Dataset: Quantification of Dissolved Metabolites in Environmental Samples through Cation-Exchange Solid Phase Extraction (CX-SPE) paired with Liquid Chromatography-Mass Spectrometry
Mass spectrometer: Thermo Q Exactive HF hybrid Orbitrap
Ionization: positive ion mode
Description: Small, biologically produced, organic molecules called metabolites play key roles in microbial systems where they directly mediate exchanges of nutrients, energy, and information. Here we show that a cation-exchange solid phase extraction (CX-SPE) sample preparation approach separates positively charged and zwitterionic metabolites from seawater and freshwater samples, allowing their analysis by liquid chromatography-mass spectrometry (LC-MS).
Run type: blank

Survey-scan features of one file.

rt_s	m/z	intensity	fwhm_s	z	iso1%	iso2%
722	280.900	1.7e4	60	-	-	-
722	315.300	1.5e4	45	-	-	-
722	397.999	1.4e4	8	-	-	-
723	134.045	3.4e4	18	-	-	-
723	176.103	3.3e4	26	-	-	-
723	304.899	1.6e4	71	-	-	-
723	181.170	1.5e4	19	-	-	-
723	371.092	1.5e4	24	-	-	-
723	132.077	1.4e4	9	-	-	-
724	399.891	1.9e4	56	-	-	-
724	99.067	1.7e4	7	-	-	-
724	179.093	1.3e4	7	-	-	-
725	438.829	1.6e4	48	-	-	-
725	84.081	1.4e4	11	-	-	-
726	218.936	8.3e4	112	-	-	-
726	400.887	7.0e4	68	-	-	-
726	322.867	2.8e4	54	-	-	-
726	107.967	1.6e4	33	-	-	-
726	67.030	1.4e4	20	-	-	-
727	382.877	2.8e4	64	-	-	-
727	279.903	2.1e4	126	-	-	-
727	474.893	1.5e4	63	-	-	-
727	360.852	1.5e4	40	-	-	-
728	294.952	7.1e4	265	-	-	-
728	338.870	2.6e4	91	-	-	-
728	369.100	1.8e4	6	-	-	-
728	391.960	1.8e4	10	-	-	-
728	400.844	1.6e4	11	-	-	-
728	301.884	1.4e4	13	-	-	-
728	178.009	1.4e4	18	-	-	-
729	276.895	2.7e4	47	-	-	-
729	170.092	1.9e4	12	-	-	-
729	152.118	1.6e4	26	-	-	-
729	229.118	1.5e4	38	-	-	-
731	396.916	2.4e4	119	-	-	-
731	162.103	1.6e4	84	-	-	-
732	466.990	1.6e4	45	-	-	-
733	102.067	8.4e4	4	-	-	-
733	130.098	4.8e4	15	-	-	-
733	114.103	3.1e4	14	-	-	-
733	116.082	3.0e4	18	-	-	-
733	137.082	2.0e4	33	-	-	-
733	160.108	1.8e4	20	-	-	-
733	127.062	1.4e4	23	-	-	-
733	170.129	1.4e4	9	-	-	-
734	181.033	7.4e4	290	-	-	-
735	140.959	7.7e4	124	-	-	-
735	356.881	4.2e4	69	-	-	-
735	82.945	3.8e4	159	-	-	-
735	201.033	3.5e4	11	-	-	-
736	226.904	2.7e4	41	-	-	-
738	316.014	1.4e4	56	-	-	-
738	101.079	1.3e4	14	-	-	-
739	300.885	7.3e4	77	-	-	-
739	120.940	1.6e4	47	-	-	-
739	130.958	1.4e4	32	-	-	-
739	478.865	1.3e4	35	-	-	-
740	133.063	2.3e4	127	-	-	-
740	157.134	1.9e4	128	-	-	-
740	515.987	1.7e4	23	-	-	-
740	242.222	1.3e4	7	-	-	-
741	240.918	3.4e4	67	-	-	-
742	165.991	1.7e4	15	-	-	-
743	374.028	1.5e4	30	-	-	-
743	262.900	1.7e4	37	-	-	-
745	173.071	1.4e4	33	-	-	-
747	362.023	4.3e4	66	-	-	-
747	352.259	1.6e4	83	-	-	-
747	290.884	1.5e4	33	-	-	-
747	222.950	1.4e4	32	-	-	-
747	149.060	1.3e4	17	-	-	-
747	210.930	1.3e4	24	-	-	-
749	292.876	3.2e4	47	-	-	-
749	318.900	2.1e4	42	-	-	-
749	232.912	1.6e4	34	-	-	-
749	115.964	1.5e4	46	-	-	-
749	121.966	1.3e4	49	-	-	-
750	186.912	2.6e4	81	-	-	-
750	402.883	1.8e4	65	-	-	-
750	302.305	1.4e4	6	-	-	-
751	402.016	1.9e4	85	-	-	-
753	204.913	1.4e4	17	-	-	-
755	106.053	3.9e4	195	-	-	-
757	140.082	9.8e4	4	-	-	-
757	113.108	9.3e4	4	-	-	-
757	117.066	8.6e4	4	-	-	-
757	99.092	7.2e4	4	-	-	-
757	156.991	7.1e4	7	-	-	-
757	131.082	5.6e4	4	-	-	-
757	142.097	5.1e4	4	-	-	-
757	154.097	5.1e4	4	-	-	-
757	100.051	4.9e4	4	-	-	-
757	114.066	4.9e4	4	-	-	-
757	144.077	4.4e4	5	-	-	-
757	101.108	4.2e4	13	-	-	-
757	168.113	4.2e4	6	-	-	-
757	145.097	3.9e4	4	-	-	-
757	144.113	3.8e4	5	-	-	-
757	167.093	3.8e4	5	-	-	-
757	139.098	3.3e4	6	-	-	-
